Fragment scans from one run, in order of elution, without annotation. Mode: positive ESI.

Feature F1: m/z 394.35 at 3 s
above 20% of base peak: m/z 63.924 63.928 394.347
below 20%: m/z 57.071 124.040 288.041 331.798 332.295 342.231

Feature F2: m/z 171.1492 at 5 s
above 20% of base peak: m/z 72.045 89.071 171.149
below 20%: m/z 65.893 83.086

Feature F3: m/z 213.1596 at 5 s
above 20% of base peak: m/z 65.787 88.076
below 20%: m/z 55.760 74.356 82.141 109.818 167.810 213.160

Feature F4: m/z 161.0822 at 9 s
above 20% of base peak: m/z 68.050 93.045 96.045 120.056 121.064 161.082
below 20%: m/z 54.035 79.030 92.050 95.061 105.070 119.060 119.086 134.071

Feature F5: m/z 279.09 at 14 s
above 20% of base peak: m/z 149.023 279.093
below 20%: m/z 71.086 150.027 153.189 201.047 219.056

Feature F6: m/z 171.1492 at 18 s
above 20% of base peak: m/z 72.045 89.071 171.149
below 20%: m/z 83.086

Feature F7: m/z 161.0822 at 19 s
above 20% of base peak: m/z 68.050 93.045 96.045 105.070 120.056 121.064 161.082
below 20%: m/z 69.045 79.030 92.050 95.061 119.061 119.086 133.065

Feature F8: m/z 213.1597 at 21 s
above 20% of base peak: m/z 65.785 88.076
below 20%: m/z 96.827 208.605 213.160

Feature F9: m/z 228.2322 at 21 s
above 20% of base peak: m/z 228.232
below 20%: m/z 55.016 60.953 88.076 118.933 156.911 162.925 210.917

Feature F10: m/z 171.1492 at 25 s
above 20% of base peak: m/z 72.045 89.071 171.149
below 20%: m/z 83.086 160.892

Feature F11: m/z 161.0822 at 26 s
above 20% of base peak: m/z 68.050 79.030 93.045 95.061 96.045 119.061 120.056 121.064 161.082
below 20%: m/z 54.035 69.045 92.050 119.086 134.071

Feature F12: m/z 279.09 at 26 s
above 20% of base peak: m/z 149.023 279.094
below 20%: m/z 57.071 64.975 150.027

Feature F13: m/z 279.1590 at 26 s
above 20% of base peak: m/z 149.023
below 20%: m/z 71.086 219.057

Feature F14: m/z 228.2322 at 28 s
above 20% of base peak: m/z 228.232
below 20%: m/z 50.717 65.868 65.873 65.876 72.079 79.132 79.691 98.999 103.758 187.261

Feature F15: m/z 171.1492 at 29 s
above 20% of base peak: m/z 72.045 83.086 89.071 171.149
below 20%: m/z 55.055

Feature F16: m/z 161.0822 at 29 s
above 20% of base peak: m/z 68.050 93.045 95.061 96.045 120.056 121.063 161.082
below 20%: m/z 54.035 79.029 105.070 111.055 119.061 119.086 134.071

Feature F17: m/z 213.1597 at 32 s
above 20% of base peak: m/z 64.991 88.076 213.160
below 20%: m/z 114.055 184.865

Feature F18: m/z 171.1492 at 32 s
above 20% of base peak: m/z 72.045 89.071 171.149
below 20%: m/z 83.086

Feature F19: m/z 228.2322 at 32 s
above 20% of base peak: m/z 228.232
below 20%: m/z 59.288 63.709 65.864 65.870 65.873 66.682 96.624 148.428

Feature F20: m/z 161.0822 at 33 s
above 20% of base peak: m/z 68.050 93.045 96.045 119.061 120.056 121.064 134.071 161.082
below 20%: m/z 54.035 79.030 80.050 95.061 105.070 119.086

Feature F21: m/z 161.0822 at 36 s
above 20% of base peak: m/z 68.050 93.045 96.045 119.086 120.056 121.064 134.071 161.083
below 20%: m/z 54.034 69.045 95.061 105.070 119.061 133.101

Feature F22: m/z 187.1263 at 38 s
above 20% of base peak: m/z 88.022
below 20%: m/z 83.086 91.024 187.127

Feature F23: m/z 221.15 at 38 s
above 20% of base peak: m/z 63.927
below 20%: m/z 73.047 91.058 100.944 105.070 144.828 163.162 170.877 207.080

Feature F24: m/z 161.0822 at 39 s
above 20% of base peak: m/z 68.050 93.045 96.045 120.056 121.064 161.082
below 20%: m/z 54.035 69.045 79.030 92.050 119.061 119.086 133.102 134.071

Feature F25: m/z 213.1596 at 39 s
above 20% of base peak: m/z 64.992 88.076
below 20%: m/z 52.961 58.932 81.913 97.926 100.915 213.161

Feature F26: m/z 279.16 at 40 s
above 20% of base peak: m/z 149.023
below 20%: m/z 81.974 150.028 219.057

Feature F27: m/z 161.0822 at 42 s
above 20% of base peak: m/z 68.050 93.045 120.056 121.063 161.082
below 20%: m/z 54.035 69.045 79.029 95.061 96.045 105.070 119.060 119.086 134.071

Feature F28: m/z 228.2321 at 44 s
above 20% of base peak: m/z 228.232
below 20%: m/z 52.923 53.424 65.863 65.871 65.874 80.555 84.681 112.551

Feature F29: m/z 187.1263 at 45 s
above 20% of base peak: m/z 88.022
below 20%: m/z 83.086 131.085 187.126

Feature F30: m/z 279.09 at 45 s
above 20% of base peak: m/z 149.023
below 20%: m/z 71.086 125.957 219.057 279.093

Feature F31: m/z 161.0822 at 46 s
above 20% of base peak: m/z 68.050 93.045 95.061 96.045 120.056 121.064 161.082
below 20%: m/z 54.035 69.045 79.030 105.070 111.055 119.061 134.071

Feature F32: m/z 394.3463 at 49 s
above 20% of base peak: m/z 98.097 311.117
below 20%: m/z 57.071 81.070 182.154 394.348

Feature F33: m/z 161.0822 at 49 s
above 20% of base peak: m/z 68.050 93.045 120.056 121.064 134.071 161.082
below 20%: m/z 54.034 67.030 79.030 92.050 95.061 96.045 119.061 135.066

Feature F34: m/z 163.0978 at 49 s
above 20% of base peak: m/z 54.035 81.045 122.071 163.098
below 20%: m/z 82.053 95.061 97.076 113.964 121.064 121.076 123.079 136.087 140.082 146.071

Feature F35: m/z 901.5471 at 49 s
above 20% of base peak: m/z 499.212 517.223 529.223 545.218 546.221 573.213
below 20%: m/z 518.228 527.203 530.228 535.234 555.202 563.226 574.216 605.239

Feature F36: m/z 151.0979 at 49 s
above 20% of base peak: m/z 110.072 111.079 151.098
below 20%: m/z 67.030 68.050 69.045 83.061 84.056 109.077 110.084 112.083 124.087 134.071 135.092

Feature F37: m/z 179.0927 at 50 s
above 20% of base peak: m/z 56.014 95.061 97.040 137.082
below 20%: m/z 68.050 96.056 110.071 120.056 136.087 137.107 138.086 138.102 161.082 179.093

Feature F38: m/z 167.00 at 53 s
above 20% of base peak: m/z 61.011 78.014 79.022 134.920 142.967 152.930 157.011
below 20%: m/z 62.991 90.948 116.909 139.000 141.016 143.967 150.951

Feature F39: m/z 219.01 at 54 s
above 20% of base peak: m/z 61.011 134.956 150.951 152.967 157.011 159.006 192.962
below 20%: m/z 158.014 168.962 174.952 178.946 196.956 201.000 219.010

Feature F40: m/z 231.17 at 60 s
above 20% of base peak: m/z 85.980 114.092
below 20%: m/z 55.055 61.011 83.050 84.972 96.081 101.060 115.095 131.118 148.970 170.956 213.160 214.144

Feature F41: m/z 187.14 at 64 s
above 20% of base peak: m/z 114.092
below 20%: m/z 55.935 61.011 79.022 88.022 90.948 105.935 115.095 118.943 128.951 135.945 142.950 163.940 181.951

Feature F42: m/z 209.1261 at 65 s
above 20% of base peak: m/z 81.070 185.928 185.964 186.927 203.938 209.126
below 20%: m/z 61.011 79.022 134.919 145.068 167.954 168.916 184.969 204.938

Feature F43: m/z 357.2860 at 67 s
above 20% of base peak: m/z 114.092 131.118 209.165 227.175 244.202 340.259 357.286
below 20%: m/z 64.907 96.081 113.107 226.191 228.179 322.249 339.275

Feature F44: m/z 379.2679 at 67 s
above 20% of base peak: m/z 379.268
below 20%: m/z 64.088 79.022 89.983 141.077 169.791 212.148

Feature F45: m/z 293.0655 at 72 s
above 20% of base peak: m/z 85.029 154.942 159.044 172.952 187.039 193.049 205.050 215.035 219.065 221.045 247.060 263.055 275.054 293.067

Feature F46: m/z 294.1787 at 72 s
above 20% of base peak: m/z 294.179
below 20%: m/z 61.011 79.022 216.977 234.966 234.988

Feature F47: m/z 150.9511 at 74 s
above 20% of base peak: m/z 61.011 120.941 135.928 150.951
below 20%: m/z 72.938 90.948 102.930 105.917 105.963 107.960 109.015 117.917 123.081 138.951

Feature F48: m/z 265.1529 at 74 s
above 20% of base peak: m/z 265.152
below 20%: m/z 61.011 79.022 142.950 186.940 201.127 204.966 205.927 211.112 214.098 219.138 229.122 230.125 247.134

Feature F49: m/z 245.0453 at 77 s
above 20% of base peak: m/z 134.920 159.008 166.995 167.954 185.006 185.964
below 20%: m/z 61.011 88.953 109.026 149.943 157.011 184.932 184.968 212.896

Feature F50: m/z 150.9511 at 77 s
above 20% of base peak: m/z 61.011 120.941 135.928 150.951
below 20%: m/z 72.938 90.948 95.086 102.930 105.917 105.963 107.960 109.015 117.917 138.951

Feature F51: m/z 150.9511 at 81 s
above 20% of base peak: m/z 61.011 72.938 120.941 135.928 150.951
below 20%: m/z 90.948 102.930 105.917 105.963 107.960 109.015 109.065 128.020 138.951

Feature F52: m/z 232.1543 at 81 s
above 20% of base peak: m/z 114.092 214.144
below 20%: m/z 55.055 69.070 83.049 96.081 101.060 115.075 115.095 132.102 208.944 215.146

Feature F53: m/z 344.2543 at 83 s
above 20% of base peak: m/z 114.092 227.175
below 20%: m/z 79.022 89.060 96.081 115.095 131.118 133.086 214.144 228.159 228.179 244.202 326.243 327.224

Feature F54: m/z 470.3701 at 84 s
above 20% of base peak: m/z 96.081 114.092 209.165 226.191 227.175 244.202 322.249 340.259 357.286 453.343 470.370
below 20%: m/z 131.118 339.276 452.359

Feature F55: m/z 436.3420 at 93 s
above 20% of base peak: m/z 149.024 407.262
below 20%: m/z 57.071 71.086

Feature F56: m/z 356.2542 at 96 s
above 20% of base peak: m/z 114.092
below 20%: m/z 69.070 85.065 96.081 113.060 113.108 115.095 131.118 190.122 207.149 208.133 226.192 227.175 244.201

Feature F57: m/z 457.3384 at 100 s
above 20% of base peak: m/z 114.091 227.175
below 20%: m/z 96.081 115.095 131.118 209.165 226.191 228.159 244.202 327.227 340.258 357.284 439.326 440.315

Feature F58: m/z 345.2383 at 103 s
above 20% of base peak: m/z 114.092 228.159 327.227
below 20%: m/z 55.055 64.052 96.081 132.102 137.060 227.175 229.163 245.186

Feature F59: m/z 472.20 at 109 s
above 20% of base peak: m/z 121.032 300.135 307.117 328.130 346.140
below 20%: m/z 215.107 243.101 253.123 254.131 271.133 272.140 282.125 345.134 427.140

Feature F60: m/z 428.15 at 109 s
above 20% of base peak: m/z 121.032 307.117 346.141
below 20%: m/z 61.011 215.107 243.101 253.122 254.129 272.140 282.124 300.134 308.120 328.129 347.144

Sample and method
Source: Euphorbiaceae
Mass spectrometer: Q-Exactive Plus
Preparation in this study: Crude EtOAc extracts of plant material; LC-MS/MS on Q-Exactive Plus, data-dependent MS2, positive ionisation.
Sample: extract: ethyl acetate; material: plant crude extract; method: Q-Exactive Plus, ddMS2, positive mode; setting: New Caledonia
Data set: New Caledonian Euphorbiaceae part2
